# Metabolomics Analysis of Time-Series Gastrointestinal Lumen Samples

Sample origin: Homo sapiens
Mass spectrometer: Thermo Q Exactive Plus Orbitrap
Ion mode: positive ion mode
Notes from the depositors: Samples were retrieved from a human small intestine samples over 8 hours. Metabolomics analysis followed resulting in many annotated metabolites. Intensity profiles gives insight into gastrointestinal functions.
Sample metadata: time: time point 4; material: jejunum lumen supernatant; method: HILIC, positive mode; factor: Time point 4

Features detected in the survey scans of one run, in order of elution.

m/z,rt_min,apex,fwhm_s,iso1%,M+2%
401.2041,8.50,4.0e5,3,-,-
183.0868,8.50,3.9e5,4,-,-
74.1081,8.50,2.3e5,10,-,-
303.1673,8.51,1.2e6,3,12,-
325.1493,8.51,1.0e6,3,13,-
320.1827,8.51,2.3e5,3,-,-
72.0811,8.51,1.3e6,3,-,-
76.0395,8.51,9.2e5,2,-,-
202.0693,8.51,5.9e5,2,-,-
258.1109,8.51,4.5e5,3,-,-
415.1632,8.51,4.5e5,3,-,-
318.1671,8.51,3.2e5,3,-,-
466.1946,8.51,2.9e5,3,32,-
155.0932,8.51,2.5e5,7,-,-
348.1776,8.52,2.4e5,3,-,-
206.1030,8.52,2.3e5,7,-,-
352.1990,8.53,1.9e6,9,18,2
224.1136,8.53,9.2e5,8,11,-
134.1179,8.53,6.1e5,62,-,-
396.1866,8.53,4.1e5,2,-,-
569.1704,8.53,2.6e5,3,-,-
389.1442,8.53,2.5e5,2,-,-
431.3854,8.53,2.4e5,28,-,-
88.0760,8.54,2.3e6,4,-,-
85.0286,8.54,1.1e6,1,-,-
418.1567,8.54,1.0e6,3,15,-
374.2044,8.54,7.9e5,3,14,-
381.0805,8.54,6.0e5,8,-,-
367.1618,8.54,6.0e5,3,-,-
347.1933,8.54,3.1e5,4,-,-
214.1059,8.55,5.2e5,114,-,-
269.1142,8.55,5.0e5,2,-,-
268.1276,8.55,3.6e5,3,-,-
97.0287,8.56,2.1e6,3,5,-
77.0388,8.56,1.6e6,20,8,-
343.1245,8.56,1.5e6,3,10,-
72.0810,8.56,1.4e6,4,-,-
180.0872,8.56,1.3e6,3,4,-
198.0979,8.56,8.2e5,4,-,-
259.0822,8.56,5.8e5,3,-,-
307.1032,8.56,4.7e5,3,-,-
109.0288,8.56,2.9e5,3,-,-
214.1092,8.56,2.8e5,29,-,-
498.2570,8.56,2.6e5,5,37,-
214.1189,8.56,2.6e5,4,-,-
116.1073,8.56,1.3e6,30,-,-
163.0605,8.56,1.2e6,3,5,-
289.0927,8.56,1.1e6,3,13,-
69.0338,8.56,4.4e5,3,-,-
416.7205,8.56,3.5e5,4,47,-
99.0443,8.56,3.3e5,3,-,-
90.0358,8.56,3.1e5,3,-,-
300.1564,8.57,9.8e5,5,14,-
345.1778,8.57,5.3e5,4,-,-
91.2746,8.57,3.0e5,6,-,-
458.2524,8.58,1.4e6,8,30,-
707.2237,8.58,7.5e5,5,-,-
575.2311,8.58,5.0e5,2,25,-
274.1405,8.58,4.0e5,6,-,-
567.2768,8.58,4.0e5,4,23,-
545.2947,8.58,4.0e5,4,-,-
734.3927,8.59,8.3e5,4,38,13
214.0360,8.59,4.7e5,4,-,-
366.2147,8.59,4.3e5,5,25,-
88.0759,8.59,2.6e6,5,-,-
245.1140,8.59,1.9e6,3,13,-
341.1831,8.59,1.2e6,10,18,-
367.6999,8.59,4.9e5,4,34,-
396.1865,8.59,4.5e5,3,-,-
72.0810,8.60,1.4e6,4,-,-
310.1405,8.60,8.4e5,3,14,-
391.2378,8.60,4.1e5,3,20,-
191.1032,8.61,1.5e6,3,9,-
75.1000,8.61,1.3e6,4,-,-
214.1474,8.61,5.9e5,6,14,-
404.2152,8.61,3.6e5,3,-,-
426.1972,8.61,2.9e5,4,-,-
337.1116,8.62,7.3e5,4,15,-
213.0853,8.62,2.8e5,3,-,-
328.1491,8.62,2.5e5,4,-,-
306.1669,8.63,7.9e5,4,14,-
287.2451,8.63,4.4e5,3,-,-
102.1280,8.64,1.4e6,5,-,-
214.0332,8.64,6.0e5,8,7,-
88.0759,8.65,2.5e6,5,-,-
645.3588,8.65,5.1e5,3,34,-
367.1224,8.65,4.0e5,3,-,-
466.2287,8.65,3.8e5,5,20,-
265.0861,8.65,2.8e5,3,-,-
214.1450,8.66,5.3e5,3,-,-
667.3406,8.66,4.4e5,2,-,-
700.2933,8.66,2.6e5,3,40,-
266.1244,8.67,9.5e5,4,10,-
678.3111,8.67,5.2e5,3,41,-
188.0358,8.67,4.6e5,3,-,-
302.0882,8.67,4.2e5,2,-,-
227.1033,8.67,3.9e5,5,-,-
397.1705,8.67,3.5e5,3,-,-
335.0957,8.67,2.8e5,7,-,-
205.1188,8.67,2.3e5,3,-,-
375.1886,8.67,1.0e6,3,16,-
287.1183,8.67,5.3e5,3,-,-
264.1197,8.67,5.0e5,3,-,-
174.1040,8.67,3.3e5,3,-,-
226.1195,8.67,3.0e5,5,-,-
568.2536,8.67,2.5e5,4,-,-
267.1096,8.67,2.4e5,3,-,-
115.1233,8.68,1.0e6,11,-,-
247.0584,8.68,5.2e5,3,-,-
214.0711,8.68,2.5e5,28,-,-
231.0987,8.68,2.5e5,4,-,-
622.2101,8.69,1.1e6,6,-,-
84.0446,8.69,1.0e6,1,-,-
72.0810,8.70,1.5e6,5,-,-
154.1343,8.70,4.7e5,3,-,-
316.1640,8.71,3.8e5,3,-,-
284.1075,8.71,3.8e5,4,-,-
119.0688,8.71,2.4e5,105,-,-
501.2333,8.71,2.2e5,4,-,-
125.0002,8.71,8.1e5,3,-,-
296.0670,8.71,6.4e5,4,-,-
184.0739,8.71,5.7e5,3,-,-
232.1301,8.71,4.5e5,3,-,-
101.0712,8.71,3.9e5,5,-,-
64.7771,8.71,3.1e5,3,-,-
98.9846,8.71,3.0e5,4,-,-
623.2132,8.71,2.3e5,6,-,-
114.0917,8.72,7.9e5,7,-,-
169.0588,8.73,1.9e6,6,4,-
151.1020,8.73,1.0e6,4,-,-
134.0753,8.73,8.3e5,4,-,-
545.2945,8.73,6.4e5,3,-,-
89.0760,8.73,6.3e5,4,-,-
438.2360,8.73,2.7e5,2,-,-
118.0654,8.73,2.3e6,4,-,-
591.3519,8.73,9.3e5,3,29,-
214.1485,8.73,6.4e5,15,-,-
88.0697,8.73,5.2e5,4,-,-
87.0635,8.73,2.4e5,3,-,-
112.0953,8.73,2.4e5,45,-,-
174.0903,8.74,1.3e6,4,-,-
75.1000,8.74,1.2e6,3,-,-
144.9826,8.74,7.0e5,133,-,-
567.2764,8.74,5.6e5,4,25,-
88.0759,8.75,2.5e6,3,-,-
359.1934,8.76,9.3e5,4,16,-
296.1250,8.77,1.4e6,3,16,-
83.0606,8.77,7.1e5,9,-,-
318.1070,8.77,5.9e5,3,-,-
337.1115,8.77,3.8e5,4,-,-
439.1836,8.77,1.1e6,3,19,-
381.1756,8.77,1.0e6,4,-,-
266.1244,8.77,8.0e5,5,13,-
461.1656,8.77,6.8e5,3,21,-
264.1196,8.77,3.9e5,3,-,-
468.2079,8.77,3.9e5,3,-,-
446.2256,8.77,2.4e5,4,-,-
114.0917,8.78,8.1e5,13,-,-
342.1571,8.78,7.7e5,3,20,-
60.0448,8.78,7.2e5,46,-,-
252.0961,8.78,7.0e5,4,-,-
227.1032,8.78,3.7e5,6,14,-
245.1138,8.78,3.0e5,4,-,-
353.1065,8.78,2.6e5,4,-,-
440.2126,8.78,2.3e5,2,-,-
72.0810,8.79,1.6e6,5,-,-
230.1143,8.79,1.1e6,4,-,-
63.0635,8.79,5.9e5,3,-,-
261.0590,8.79,3.7e5,2,-,-
91.0584,8.79,2.6e5,3,-,-
335.0956,8.79,2.6e5,4,-,-
448.1675,8.79,2.3e5,4,-,-
118.0865,8.80,2.3e6,11,-,-
180.0872,8.80,4.2e5,18,-,-
451.1862,8.80,3.6e5,3,-,-
450.1828,8.80,2.4e5,2,-,-
191.1032,8.81,1.9e6,3,8,-
385.2568,8.81,1.2e6,8,17,-
306.1668,8.81,4.6e5,3,21,-
382.1702,8.81,4.3e5,3,-,-
360.1884,8.81,3.4e5,3,-,-
213.0852,8.81,2.3e5,2,-,-
63.7851,8.81,2.3e5,4,-,-
322.1882,8.81,8.5e5,3,17,-
183.0868,8.81,6.0e5,4,-,-
390.1977,8.81,5.8e5,3,17,-
109.0690,8.82,2.3e6,2,-,-
106.0502,8.82,1.4e6,2,-,-
333.1778,8.82,1.0e6,3,14,-
397.1706,8.82,6.5e5,4,16,-
355.1598,8.82,5.2e5,6,-,-
292.1513,8.82,5.1e5,3,-,-
293.0851,8.82,3.7e5,5,-,-
375.1886,8.82,3.6e5,7,-,-
496.2051,8.82,2.8e5,2,-,-
348.1776,8.82,2.6e5,4,-,-
237.0910,8.85,8.7e5,4,-,-
389.2040,8.85,7.0e5,3,-,-
162.0765,8.85,4.8e5,22,-,-
359.2413,8.85,3.6e5,4,-,-
177.0252,8.85,2.5e5,5,-,-
115.1233,8.85,9.9e5,16,9,-
462.2207,8.85,9.1e5,3,19,-
297.1178,8.85,8.0e5,3,-,-
411.1861,8.85,7.3e5,3,19,-
357.2507,8.85,5.1e5,14,20,-
484.2028,8.85,5.0e5,3,22,-
475.1783,8.86,7.0e5,4,25,-
87.0555,8.86,6.8e5,4,-,-
707.2232,8.86,4.9e5,5,35,-
134.0645,8.86,4.1e5,3,-,-
158.0620,8.86,3.7e5,4,-,-
381.0805,8.86,3.7e5,12,-,-
442.2784,8.86,3.5e5,4,13,-
497.1607,8.86,3.0e5,3,-,-
275.1358,8.86,2.7e5,3,-,-
155.0431,8.87,2.6e6,4,5,-
136.0800,8.87,1.5e6,4,-,-
102.1280,8.87,1.3e6,5,-,-
331.2349,8.87,1.2e6,3,14,-
87.0634,8.87,6.5e5,1,-,-
116.0345,8.87,4.2e5,4,-,-
303.1672,8.87,3.6e5,3,-,-
662.2773,8.87,2.6e5,3,-,-
436.7466,8.88,2.5e6,3,40,-
135.0816,8.88,1.1e6,2,-,-
872.4866,8.88,4.7e5,3,53,-
88.0697,8.88,4.6e5,2,-,-
290.1357,8.88,4.2e5,4,-,-
495.2102,8.88,2.8e5,3,-,-
200.1036,8.89,2.1e6,3,11,-
133.0690,8.89,1.7e6,3,9,-
87.0635,8.89,1.0e6,2,-,-
152.0830,8.89,7.6e5,3,-,-
150.0735,8.89,6.3e5,3,-,-
105.0741,8.89,5.3e5,3,-,-
86.0571,8.89,5.2e5,3,-,-
304.1512,8.89,4.4e5,10,-,-
493.1968,8.89,4.1e5,3,14,-
346.1619,8.89,3.1e5,3,-,-
89.0759,8.89,2.6e5,3,-,-
102.0553,8.89,2.3e5,4,-,-
201.0876,8.89,2.3e6,5,9,-
294.1822,8.89,2.1e6,3,17,-
240.0963,8.89,1.6e6,3,8,-
84.0446,8.89,9.2e5,3,12,-
594.2874,8.89,8.1e5,3,31,-
83.0606,8.89,7.5e5,11,-,-
398.2046,8.89,5.4e5,10,26,-
582.2132,8.89,3.7e5,3,-,-
572.3059,8.89,3.3e5,3,-,-
660.3216,8.89,2.9e5,3,-,-
107.0866,8.89,2.7e5,3,-,-
757.3145,8.89,2.3e5,3,-,-
102.1280,8.90,1.3e6,2,-,-
141.1390,8.90,7.2e5,61,-,-
333.1930,8.90,6.6e5,3,18,-
584.2875,8.90,2.4e5,5,24,-
286.0930,8.91,2.5e6,3,15,-
124.0397,8.91,4.4e5,3,-,-
456.2942,8.91,3.5e5,5,23,-
771.4014,8.91,3.2e5,3,41,-
352.1990,8.91,3.1e5,7,-,-
793.3837,8.91,3.0e5,3,45,-
214.0712,8.91,3.0e5,14,-,-
603.3476,8.91,2.5e5,4,21,-
72.0810,8.92,1.7e6,10,-,-
95.0494,8.92,5.5e5,80,-,-
219.0982,8.92,2.5e6,3,9,-
118.0657,8.92,2.3e6,3,-,-
335.0958,8.92,3.2e5,4,-,-
241.0802,8.93,9.4e5,3,10,-
122.0968,8.93,8.4e5,34,-,-
504.2313,8.93,2.5e5,4,-,-
221.1139,8.94,1.5e6,4,7,-
60.0448,8.94,6.6e5,36,-,-
641.4003,8.94,4.2e5,4,46,-
243.0962,8.94,3.9e5,3,-,-
438.1974,8.94,3.1e5,4,-,-
440.1766,8.94,2.8e5,3,-,-
549.2532,8.94,2.7e5,2,36,-
368.1559,8.94,2.6e5,3,-,-
199.0695,8.95,2.6e6,3,7,-
159.0769,8.95,2.1e6,3,6,-
198.0856,8.95,1.9e6,3,7,-
260.1252,8.95,3.0e5,6,-,-
269.1618,8.96,2.4e6,4,14,-
118.0654,8.96,2.3e6,5,-,-
203.0532,8.96,6.7e5,2,-,-
229.1301,8.96,3.5e5,5,-,-
214.1506,8.96,4.7e5,4,-,-
444.1535,8.96,4.2e5,3,-,-
379.0858,8.96,3.2e5,4,-,-
216.0638,8.97,2.6e6,3,5,-
230.1144,8.97,8.9e5,3,-,-
555.2422,8.97,6.4e5,3,28,-
238.0457,8.97,5.3e5,3,-,-
577.2249,8.97,5.0e5,3,24,-
483.2577,8.97,4.6e5,3,25,-
383.2049,8.97,3.9e5,3,11,-
301.1516,8.97,3.4e5,4,-,-
591.2405,8.97,2.9e5,3,-,-
374.1570,8.97,2.4e5,2,-,-
188.1763,8.98,1.1e6,3,12,-
360.1511,8.99,2.3e6,6,14,-
183.0868,8.99,7.0e5,3,-,-
390.1983,8.99,6.7e5,3,15,-
214.0320,8.99,6.1e5,9,-,-
568.1978,8.99,5.3e5,3,22,-
574.3579,8.99,4.7e5,2,26,-
448.2568,8.99,4.6e5,4,-,-
187.0718,8.99,4.6e5,3,-,-
264.1198,8.99,3.7e5,2,-,-
429.1717,8.99,3.5e5,2,-,-
362.1669,8.99,3.2e5,3,-,-
242.0544,8.99,3.1e5,3,-,-
387.1886,8.99,2.9e5,6,-,-
124.0397,8.99,2.8e5,3,-,-
570.2134,8.99,2.8e5,2,-,-
325.1137,8.99,2.6e5,4,-,-
403.2312,8.99,2.3e5,4,-,-
595.3468,9.00,2.4e5,3,-,-
626.2097,9.00,3.1e5,3,-,-
419.1784,9.01,2.3e5,4,-,-
88.0759,9.02,2.5e6,2,-,-
83.0606,9.02,6.9e5,7,-,-
577.2718,9.02,5.3e5,3,31,-
268.1400,9.02,4.5e5,3,10,-
425.1654,9.02,4.0e5,5,19,-
317.2194,9.02,3.1e5,4,-,-
248.1247,9.02,2.2e5,3,-,-
72.0810,9.03,1.7e6,6,-,-
555.2903,9.03,1.4e6,3,27,-
116.1073,9.03,9.8e5,8,-,-
600.3734,9.03,3.9e5,4,34,-
403.1833,9.03,3.1e5,5,-,-
118.0654,9.04,2.5e6,2,-,-
388.1824,9.04,9.7e5,17,17,-
340.1989,9.04,2.5e5,3,-,-
88.0759,9.04,2.5e6,5,-,-
293.0851,9.04,5.5e5,3,-,-
367.1596,9.04,3.9e5,4,-,-
345.1778,9.04,2.3e5,4,-,-
394.1708,9.05,1.3e6,4,14,-
510.2207,9.05,7.5e5,3,23,-
349.1116,9.05,5.7e5,3,16,-
532.2028,9.05,4.9e5,3,27,-
372.1886,9.06,9.4e5,3,15,-
346.1726,9.06,2.6e5,3,-,-
371.2412,9.07,1.6e6,5,15,-
368.1547,9.07,3.2e5,3,-,-
428.2879,9.07,3.1e5,4,-,-
650.8561,9.08,4.8e5,3,84,-
553.2249,9.08,2.6e5,3,-,-
326.1834,9.08,2.5e5,4,-,-
345.2255,9.08,2.5e5,4,-,-
237.0911,9.08,8.0e5,3,-,-
205.0827,9.08,5.5e5,3,-,-
455.2261,9.08,4.4e5,4,21,-
531.2423,9.08,2.4e5,3,-,-
485.3099,9.08,2.3e5,4,-,-
139.1234,9.09,1.9e6,3,-,-
72.0810,9.09,1.6e6,6,-,-
541.1755,9.09,2.5e5,4,-,-
607.3220,9.09,2.4e5,3,67,-
90.0916,9.10,6.4e5,34,-,-
495.2188,9.10,4.2e5,3,24,-
159.0769,9.10,3.9e5,3,-,-
334.1618,9.10,3.9e5,3,-,-
111.0920,9.11,2.4e6,3,-,-
569.3241,9.12,2.1e6,3,56,-
275.1359,9.12,1.7e6,3,11,-
581.3057,9.12,1.7e6,4,24,6
297.1179,9.12,1.5e6,3,11,-
586.3578,9.12,1.3e6,3,30,-
293.6824,9.12,1.0e6,3,29,-
214.0301,9.12,4.5e5,3,-,-
509.1493,9.12,3.2e5,3,26,-
291.1568,9.12,3.0e5,3,37,-
283.1022,9.12,2.9e5,3,-,-
580.3151,9.12,2.8e5,3,87,-
319.1622,9.13,5.4e5,3,-,-
133.0611,9.13,5.3e5,3,-,-
341.1441,9.13,2.5e5,3,-,-
249.1088,9.14,3.8e5,3,-,-
146.9808,9.14,3.5e5,99,-,-
570.3266,9.14,3.1e5,3,-,-
497.1982,9.15,1.7e6,2,22,-
475.2160,9.15,1.2e6,3,21,-
353.1065,9.15,6.3e5,9,14,-
362.1668,9.15,4.6e5,7,-,-
245.0576,9.15,3.8e5,3,-,-
356.1938,9.15,3.6e5,4,-,-
256.0913,9.15,3.0e5,3,-,-
806.3678,9.15,2.8e5,4,38,-
287.1183,9.15,2.3e5,4,-,-
118.0654,9.15,2.3e6,3,-,-
177.0875,9.15,1.4e6,3,11,-
223.0754,9.15,1.3e6,3,8,-
343.2351,9.15,8.6e5,5,20,-
